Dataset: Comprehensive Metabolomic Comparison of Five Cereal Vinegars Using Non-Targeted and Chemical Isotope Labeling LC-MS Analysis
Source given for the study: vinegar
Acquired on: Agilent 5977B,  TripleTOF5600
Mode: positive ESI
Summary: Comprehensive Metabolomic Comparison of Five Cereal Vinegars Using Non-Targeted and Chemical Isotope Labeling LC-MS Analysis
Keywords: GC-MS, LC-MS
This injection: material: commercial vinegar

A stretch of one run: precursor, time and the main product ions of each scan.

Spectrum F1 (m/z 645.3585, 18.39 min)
intense (over 40%): 480.279,409.243. moderate (10 to 40%): 381.245,296.170,86.098. faint (up to 10%): 627.363,452.269,350.192,298.217,296.152,268.170,237.126,185.124,166.086.

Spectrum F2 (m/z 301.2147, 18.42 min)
intense (over 40%): 252.974,182.989,127.006,114.089,91.056,86.096. moderate (10 to 40%): 199.149,197.055,172.858,127.010,84.961,72.937,72.084,70.068.

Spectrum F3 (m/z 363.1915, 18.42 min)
intense (over 40%): 261.042,144.101,120.080. moderate (10 to 40%): 217.055,204.987,192.100,160.996,149.027,113.028,70.067. faint (up to 10%): 84.965,79.055.

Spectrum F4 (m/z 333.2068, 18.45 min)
intense (over 40%): 234.141,199.160,193.100,143.080,98.985. moderate (10 to 40%): 225.156,171.081,157.095.

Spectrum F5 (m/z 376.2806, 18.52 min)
intense (over 40%): 158.117,146.118. moderate (10 to 40%): 86.098,72.083. faint (up to 10%): 331.230,331.211,330.159,285.178,186.114,69.072,55.057.

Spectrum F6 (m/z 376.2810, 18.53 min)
intense (over 40%): 158.116,146.117. moderate (10 to 40%): 331.214,285.170,186.113,86.097,72.082. faint (up to 10%): 269.875,183.090,182.084,98.986,69.075,69.071,55.058.

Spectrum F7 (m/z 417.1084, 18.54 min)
intense (over 40%): 417.110,385.090. moderate (10 to 40%): 399.110,399.090,385.068,371.164,367.055,296.068,276.035. faint (up to 10%): 399.128,313.094,296.048,295.080,265.829.

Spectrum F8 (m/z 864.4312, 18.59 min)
intense (over 40%): 846.429,636.307,636.282,635.292,535.241,388.159. moderate (10 to 40%): 864.435,846.379,618.271,617.272,359.158,330.196,249.128,229.159.

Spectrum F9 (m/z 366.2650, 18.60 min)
intense (over 40%): 321.209. moderate (10 to 40%): 303.198,247.169,243.184,231.145,225.162,187.150,185.129,143.087. faint (up to 10%): 305.096,303.186,157.099,147.116,131.078.

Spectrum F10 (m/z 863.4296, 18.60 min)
intense (over 40%): 635.280. moderate (10 to 40%): 845.405,635.249,617.248,534.253,534.233,387.159. faint (up to 10%): 845.425,845.379,617.265,359.169,330.215,316.141,229.145.

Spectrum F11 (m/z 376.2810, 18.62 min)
intense (over 40%): 160.133. moderate (10 to 40%): 269.988,183.093,172.093,146.115,144.100,98.987,86.098,72.083. faint (up to 10%): 331.213,271.992,184.067,172.108,158.120.

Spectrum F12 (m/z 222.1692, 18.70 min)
intense (over 40%): 87.045. moderate (10 to 40%): 132.083,131.087. faint (up to 10%): 56.966,55.057.

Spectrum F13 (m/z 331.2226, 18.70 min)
intense (over 40%): 160.131,144.102,86.099,72.082. moderate (10 to 40%): 313.027,98.988,80.973,55.057. faint (up to 10%): 113.059.

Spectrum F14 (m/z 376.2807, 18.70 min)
intense (over 40%): 160.133,144.101. moderate (10 to 40%): 86.097,72.084. faint (up to 10%): 331.228,285.171,172.094,69.071.

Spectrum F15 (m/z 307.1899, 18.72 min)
intense (over 40%): 307.190,140.985,98.974,84.959,82.990. moderate (10 to 40%): 214.948,184.941,172.864,149.022,129.017,110.976,71.089,57.071,55.061.

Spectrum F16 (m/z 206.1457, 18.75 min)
intense (over 40%): 149.024,88.049,87.046. moderate (10 to 40%): 132.075,95.086,84.961,72.939,65.042. faint (up to 10%): 150.029,82.070,67.060,56.964,56.945,55.934.

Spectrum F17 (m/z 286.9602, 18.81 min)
intense (over 40%): 227.892,209.869,204.887,167.875,156.899,111.000,98.982,84.962. moderate (10 to 40%): 250.912,199.887,177.065,160.898,72.939,69.073.

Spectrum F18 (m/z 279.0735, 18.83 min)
intense (over 40%): 149.024. moderate (10 to 40%): 201.047. faint (up to 10%): 233.071,205.081,183.036,121.030,93.035,65.041.

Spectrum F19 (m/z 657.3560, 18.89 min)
intense (over 40%): 657.365,433.239,429.204,286.180,229.154. moderate (10 to 40%): 639.349,639.315,611.343,526.268,415.223,372.189,183.146,120.080,70.068.

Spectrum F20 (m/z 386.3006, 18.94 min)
intense (over 40%): 341.094,199.177,160.132,86.097. moderate (10 to 40%): 199.189. faint (up to 10%): 227.184,227.172,152.058.

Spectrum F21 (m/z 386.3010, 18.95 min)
intense (over 40%): 341.093,227.180,199.177,160.133,86.098. faint (up to 10%): 273.213,214.929,214.913,91.052,69.067.

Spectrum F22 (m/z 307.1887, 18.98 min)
intense (over 40%): 140.913,82.991. moderate (10 to 40%): 307.187,261.237,206.898,149.021,118.918,111.116,110.977,98.977,84.965,64.980,57.075,56.969.

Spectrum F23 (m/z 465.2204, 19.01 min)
intense (over 40%): 447.212. moderate (10 to 40%): 465.221,419.226. faint (up to 10%): 408.929,402.148,391.157,302.191,299.158,292.121,283.046,272.144,271.166,234.156,188.139.

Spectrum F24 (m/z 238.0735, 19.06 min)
intense (over 40%): 228.938,176.051,133.897,118.920,92.053,84.959,77.041,73.049. moderate (10 to 40%): 230.966,150.909,137.031,117.053,81.072,56.966.

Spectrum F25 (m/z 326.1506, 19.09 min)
intense (over 40%): 181.075. moderate (10 to 40%): 280.142,209.066,154.069,117.093. faint (up to 10%): 203.856,153.056,59.053.

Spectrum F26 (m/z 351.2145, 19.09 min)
intense (over 40%): 72.081. moderate (10 to 40%): 70.956.

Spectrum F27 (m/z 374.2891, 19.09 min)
intense (over 40%): 269.993. moderate (10 to 40%): 358.074,357.066,268.999,268.028,267.996,253.968,252.964,251.964,250.957,115.039,98.980,74.052,73.048.

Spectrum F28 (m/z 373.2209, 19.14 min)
intense (over 40%): 373.220,357.068,268.996,252.962,73.049. moderate (10 to 40%): 283.043,268.000,267.011,266.996,251.977,250.973,75.048. faint (up to 10%): 207.010,178.968.

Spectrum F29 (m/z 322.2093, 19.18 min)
intense (over 40%): 322.205,84.960. moderate (10 to 40%): 239.857,234.949,234.855,230.166,176.915,172.868,160.116,117.071,87.046. faint (up to 10%): 286.160,208.917,55.933.

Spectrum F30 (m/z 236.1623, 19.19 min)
intense (over 40%): 236.160. moderate (10 to 40%): 194.941,135.045,131.897,114.961,107.052,84.960. faint (up to 10%): 106.066,77.040.

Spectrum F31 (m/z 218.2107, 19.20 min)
intense (over 40%): 200.127. moderate (10 to 40%): 156.102,84.082. faint (up to 10%): 182.121,167.033,152.106,152.100,128.115,128.105,83.051,70.068,67.056,65.039,55.058.

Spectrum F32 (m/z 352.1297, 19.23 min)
intense (over 40%): 282.160,237.067,209.071,181.076. moderate (10 to 40%): 306.139,204.079,182.065,179.067,155.004,154.063,107.050,70.068. faint (up to 10%): 237.057,128.065.

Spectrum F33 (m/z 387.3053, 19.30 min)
intense (over 40%): 327.077,287.135. moderate (10 to 40%): 387.302,342.089,287.159,215.126,199.181,181.059,127.889,98.984. faint (up to 10%): 274.222,200.176,86.103,84.962.

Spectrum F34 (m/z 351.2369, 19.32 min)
intense (over 40%): 101.061. moderate (10 to 40%): 214.912,211.107,156.890,147.904,56.966. faint (up to 10%): 304.996.

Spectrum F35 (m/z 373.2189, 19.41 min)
intense (over 40%): 373.217. moderate (10 to 40%): 357.064,268.997,266.999,252.966. faint (up to 10%): 313.204,283.052,270.976,250.990,250.978,224.928,209.033,209.001,73.048.

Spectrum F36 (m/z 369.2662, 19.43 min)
intense (over 40%): 238.992,101.063. moderate (10 to 40%): 165.069,161.128,149.026,149.017,102.064,101.054.

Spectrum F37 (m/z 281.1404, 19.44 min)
intense (over 40%): 248.988,151.028,150.027,149.025. moderate (10 to 40%): 265.029,265.015,250.130,250.115,217.090,203.056,203.002,190.998,179.000,121.031.

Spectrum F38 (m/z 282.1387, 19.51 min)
intense (over 40%): 282.136,264.122,249.990. moderate (10 to 40%): 266.020,206.014,152.030,127.043,84.960,77.040. faint (up to 10%): 221.955,186.055,159.047,71.954,56.969.

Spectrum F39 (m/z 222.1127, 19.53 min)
intense (over 40%): 148.107,87.043. moderate (10 to 40%): 180.920,133.089,130.900,115.057,108.049,92.046,91.054,55.934. faint (up to 10%): 92.058,72.937,56.943.

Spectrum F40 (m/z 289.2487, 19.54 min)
intense (over 40%): 226.177. moderate (10 to 40%): 208.167,198.183,180.171. faint (up to 10%): 127.881,121.105,100.068,99.082,97.099,84.963,81.068,69.072,67.052,57.072.

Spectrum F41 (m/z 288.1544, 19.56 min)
intense (over 40%): 270.144,201.011,172.857,144.871,140.981,55.937. moderate (10 to 40%): 253.183,183.041,172.877,168.115,143.860,128.865,84.957,72.938.

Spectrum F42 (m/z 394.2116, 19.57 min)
intense (over 40%): 394.216. moderate (10 to 40%): 151.066,149.025.

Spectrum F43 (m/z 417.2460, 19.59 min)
intense (over 40%): 385.086. moderate (10 to 40%): 372.109,339.812,327.088,295.083,249.838. faint (up to 10%): 399.096,269.116,268.059,129.055.

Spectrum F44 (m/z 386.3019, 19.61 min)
intense (over 40%): 341.109,341.096,228.091,199.181,160.127,86.098. moderate (10 to 40%): 341.073,279.083,273.227,243.112,227.174,227.074,214.920,152.065.

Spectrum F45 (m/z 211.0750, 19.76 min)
intense (over 40%): 183.075,155.084,153.073,152.066,81.035. moderate (10 to 40%): 165.071,154.072,152.056,131.046,103.058,70.070,70.067,51.029. faint (up to 10%): 84.962.

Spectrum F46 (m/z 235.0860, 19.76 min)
intense (over 40%): 235.085,206.081,205.074. moderate (10 to 40%): 207.087,179.099,178.079,148.911,130.903. faint (up to 10%): 57.075,55.937.

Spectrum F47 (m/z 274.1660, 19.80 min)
intense (over 40%): 201.044. moderate (10 to 40%): 173.048. faint (up to 10%): 214.921,200.125,192.950,171.033,170.031,154.080,140.923,129.069,128.060,95.005,86.098,77.039.

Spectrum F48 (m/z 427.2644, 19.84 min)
intense (over 40%): 399.148,351.059. moderate (10 to 40%): 399.176,381.126,314.925,301.121,259.059,191.069,188.925,147.044. faint (up to 10%): 351.098,327.103,327.085,299.087.

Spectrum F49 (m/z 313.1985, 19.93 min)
intense (over 40%): 313.199,91.056. moderate (10 to 40%): 271.153,230.894,195.043,156.888,152.078,151.074,149.023,84.961. faint (up to 10%): 267.108,253.912,141.130,110.978.

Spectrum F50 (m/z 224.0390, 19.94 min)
intense (over 40%): 208.034,192.001. moderate (10 to 40%): 118.997. faint (up to 10%): 210.015,207.031,190.994,190.022,178.968,165.985,137.959,134.009,116.003,106.029,73.045.

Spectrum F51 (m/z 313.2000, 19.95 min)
intense (over 40%): 313.196,230.892,156.886. moderate (10 to 40%): 277.223,272.273,223.086,140.914,112.894,84.960. faint (up to 10%): 224.917,195.042,149.021,115.049,91.058.

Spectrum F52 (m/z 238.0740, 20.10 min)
intense (over 40%): 238.072,65.041. moderate (10 to 40%): 229.071,204.045,193.047,178.902,176.052,150.908,149.057,133.908,92.058,92.048,91.056,84.960.

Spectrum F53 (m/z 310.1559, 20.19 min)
intense (over 40%): 169.076. moderate (10 to 40%): 282.159,149.025. faint (up to 10%): 293.175,227.842,222.918,204.909,204.896,197.064,168.071,142.063,115.054,59.052.

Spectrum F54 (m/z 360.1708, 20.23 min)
intense (over 40%): 196.077,156.081,144.078. moderate (10 to 40%): 343.121,342.249,168.074,167.073,158.100,158.088,157.087,143.072,130.068,129.068,128.061.

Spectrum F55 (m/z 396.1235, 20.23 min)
intense (over 40%): 396.121. moderate (10 to 40%): 350.122,350.104,221.963,204.952,149.023. faint (up to 10%): 248.946,214.909,165.967,105.036.

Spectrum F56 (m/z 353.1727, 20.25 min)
intense (over 40%): 353.177. moderate (10 to 40%): 189.075,144.076. faint (up to 10%): 265.054,182.054.

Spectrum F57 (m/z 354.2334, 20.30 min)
intense (over 40%): 354.233. faint (up to 10%): 91.053.

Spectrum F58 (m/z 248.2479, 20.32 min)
intense (over 40%): 248.249,230.137. moderate (10 to 40%): 230.234,188.906,165.914,160.989,144.919,127.885,98.098,84.959. faint (up to 10%): 212.115,206.919,128.892,126.093.

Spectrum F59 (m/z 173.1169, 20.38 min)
intense (over 40%): 131.928,90.901. moderate (10 to 40%): 158.047,88.011,72.938,62.984. faint (up to 10%): 132.008,89.937,76.023,71.061,70.053,60.999,55.939,55.934.

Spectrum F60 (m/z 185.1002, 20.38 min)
intense (over 40%): 98.962,71.956,57.938,55.058. moderate (10 to 40%): 114.954,110.975,70.949,58.940,56.969. faint (up to 10%): 84.946,67.063,58.945,55.959.

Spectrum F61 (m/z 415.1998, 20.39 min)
intense (over 40%): 369.193. moderate (10 to 40%): 351.180,333.177,211.063. faint (up to 10%): 333.156,251.101,251.085,237.076,223.108,223.090,181.050.

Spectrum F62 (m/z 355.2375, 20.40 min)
intense (over 40%): 267.007. moderate (10 to 40%): 266.987,250.970,247.050,229.043,222.940,212.861,181.073,165.071,73.047. faint (up to 10%): 241.117,197.057,172.992.

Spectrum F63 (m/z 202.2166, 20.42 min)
intense (over 40%): 184.134,114.956,97.974,71.952. moderate (10 to 40%): 202.216,130.063,128.009,98.972,74.934,73.928,71.931,57.074,56.947. faint (up to 10%): 184.084.

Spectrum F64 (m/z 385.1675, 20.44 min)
intense (over 40%): 349.150,267.070,227.036. moderate (10 to 40%): 367.162,349.137,265.053,237.029,225.025,211.043,209.027,207.017,168.995,163.063,150.985.

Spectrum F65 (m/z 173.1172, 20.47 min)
intense (over 40%): 131.927,90.904. moderate (10 to 40%): 132.000,129.035,90.977,76.024,71.055,69.043,62.993,56.945,55.938,51.945. faint (up to 10%): 88.007,72.940.

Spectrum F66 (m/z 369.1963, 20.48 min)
intense (over 40%): 369.200,251.101,211.067. moderate (10 to 40%): 351.173,333.188,333.175,333.155,181.053,167.035,151.005. faint (up to 10%): 333.202.

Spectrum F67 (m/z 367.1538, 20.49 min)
intense (over 40%): 367.158,279.866,241.080,201.042,187.852,149.019. moderate (10 to 40%): 349.207,321.202,321.081,307.859,279.112,227.037,135.111,72.045.

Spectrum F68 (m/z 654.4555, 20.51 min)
intense (over 40%): 654.465. moderate (10 to 40%): 636.455. faint (up to 10%): 618.399,541.365,411.334,326.239,227.170,213.149,199.181,183.145,171.114,70.064.

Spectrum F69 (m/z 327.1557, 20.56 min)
intense (over 40%): 327.156,152.063,98.984. moderate (10 to 40%): 251.047,233.037,228.091,215.024,174.992,168.057,153.069,80.974,77.040. faint (up to 10%): 291.051,151.056.

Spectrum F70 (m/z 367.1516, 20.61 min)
intense (over 40%): 349.154,228.036,203.848,149.024. moderate (10 to 40%): 367.153,289.830,279.861,267.050,253.043,249.060,171.861,149.018,121.020,92.065.

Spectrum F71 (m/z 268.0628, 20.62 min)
intense (over 40%): 227.037. moderate (10 to 40%): 181.023,180.979,179.015,136.061,70.961. faint (up to 10%): 149.066.

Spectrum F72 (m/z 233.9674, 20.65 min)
intense (over 40%): 217.105,216.123,192.939,155.069,84.962. moderate (10 to 40%): 216.147,198.114,173.078,156.095,144.925,111.044,84.081,83.053,55.056.

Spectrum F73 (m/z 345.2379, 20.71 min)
intense (over 40%): 160.134,158.120,86.099. moderate (10 to 40%): 328.083. faint (up to 10%): 328.102,214.917,195.039,186.114,153.063,102.060,84.961,69.073,55.060.

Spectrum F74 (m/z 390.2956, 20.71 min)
intense (over 40%): 357.066,160.132,158.116,86.097. moderate (10 to 40%): 283.042,268.994,266.999,252.966,251.967,186.110. faint (up to 10%): 373.101,287.010,250.985,73.048.

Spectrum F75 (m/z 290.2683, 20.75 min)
intense (over 40%): 228.234,156.887. moderate (10 to 40%): 230.886,227.182,188.908,184.895,163.154,152.067,144.896,119.087,84.962,70.066,59.052,57.073.

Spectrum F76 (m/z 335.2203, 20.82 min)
intense (over 40%): 299.202,149.026. moderate (10 to 40%): 294.118,289.137,252.888,212.867,202.889,201.126,188.914,160.985,133.100,131.084,95.088,56.968.

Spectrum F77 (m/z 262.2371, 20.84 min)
intense (over 40%): 262.236,214.215. moderate (10 to 40%): 88.076. faint (up to 10%): 246.117,244.232,244.134,174.992,122.078,118.083,84.959,72.940,57.074,56.946,56.052.

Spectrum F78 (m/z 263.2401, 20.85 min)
intense (over 40%): 263.238,215.222. moderate (10 to 40%): 200.101,159.009,146.976,134.101,105.029,91.051,55.938. faint (up to 10%): 147.110,130.889,89.077,72.936,56.946.

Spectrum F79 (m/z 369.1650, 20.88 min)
intense (over 40%): 369.165. moderate (10 to 40%): 238.989,151.016. faint (up to 10%): 323.240,301.138,238.912,211.013,196.855,167.004,165.067,149.023,129.067.

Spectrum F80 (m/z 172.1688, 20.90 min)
intense (over 40%): 112.954,89.942,72.938,71.932. moderate (10 to 40%): 130.964,98.974,89.904,84.962,84.083,71.088,57.072,55.936. faint (up to 10%): 157.090,154.120.

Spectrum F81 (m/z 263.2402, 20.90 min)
intense (over 40%): 263.242,215.219,105.027,84.959,55.940. moderate (10 to 40%): 201.888,180.977,180.899,149.963,105.034,98.976,88.078,86.952,56.972.

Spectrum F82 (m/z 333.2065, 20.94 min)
intense (over 40%): 315.188,250.848. moderate (10 to 40%): 333.206,315.122,297.191,279.240,273.197,272.187,145.097,143.857,142.075,128.068,93.067,81.072.

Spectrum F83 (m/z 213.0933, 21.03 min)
intense (over 40%): 196.087,84.962. moderate (10 to 40%): 211.088,197.094,195.097,195.081,152.048,146.082,140.049,130.042,91.057,67.059. faint (up to 10%): 211.105,56.968.

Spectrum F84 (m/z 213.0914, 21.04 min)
intense (over 40%): 213.092,196.086,195.082,84.959. moderate (10 to 40%): 197.101,197.094,131.083,91.053. faint (up to 10%): 197.087,119.055,71.953,65.041.

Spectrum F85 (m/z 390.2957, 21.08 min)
intense (over 40%): 357.067,268.998. moderate (10 to 40%): 373.097,283.055,267.001,252.966,160.131,158.116,86.098,73.049. faint (up to 10%): 356.066,268.001,250.991,248.991.

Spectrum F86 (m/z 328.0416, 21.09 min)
intense (over 40%): 269.027,216.026,153.069,98.987. moderate (10 to 40%): 221.092,211.072,169.063,154.078,140.922. faint (up to 10%): 207.032,190.993,77.040.

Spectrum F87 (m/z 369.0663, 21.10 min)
intense (over 40%): 313.013,269.024. moderate (10 to 40%): 313.048,238.998. faint (up to 10%): 256.998,250.974,238.977,174.990,167.005,151.013,119.051,119.043.

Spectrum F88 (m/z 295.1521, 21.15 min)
intense (over 40%): 217.858,207.030,190.999,152.066. moderate (10 to 40%): 277.164,223.030,217.849,212.825,201.039,199.036,173.860,149.133,144.867,84.964.

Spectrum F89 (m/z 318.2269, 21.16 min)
intense (over 40%): 272.161,216.102,72.939. moderate (10 to 40%): 237.179,221.961,204.096,172.855,159.081,148.967,127.861,121.052,107.054. faint (up to 10%): 79.054.

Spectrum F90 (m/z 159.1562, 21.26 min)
intense (over 40%): 72.939,55.938. moderate (10 to 40%): 71.932. faint (up to 10%): 128.951,117.935,113.965,100.947,89.939,76.930,73.948,56.945.

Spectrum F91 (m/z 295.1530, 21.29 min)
intense (over 40%): 217.857,207.032. moderate (10 to 40%): 253.836,240.947,212.832,207.828,199.024,192.937,191.000,162.836,149.023,139.067,127.864,98.973.
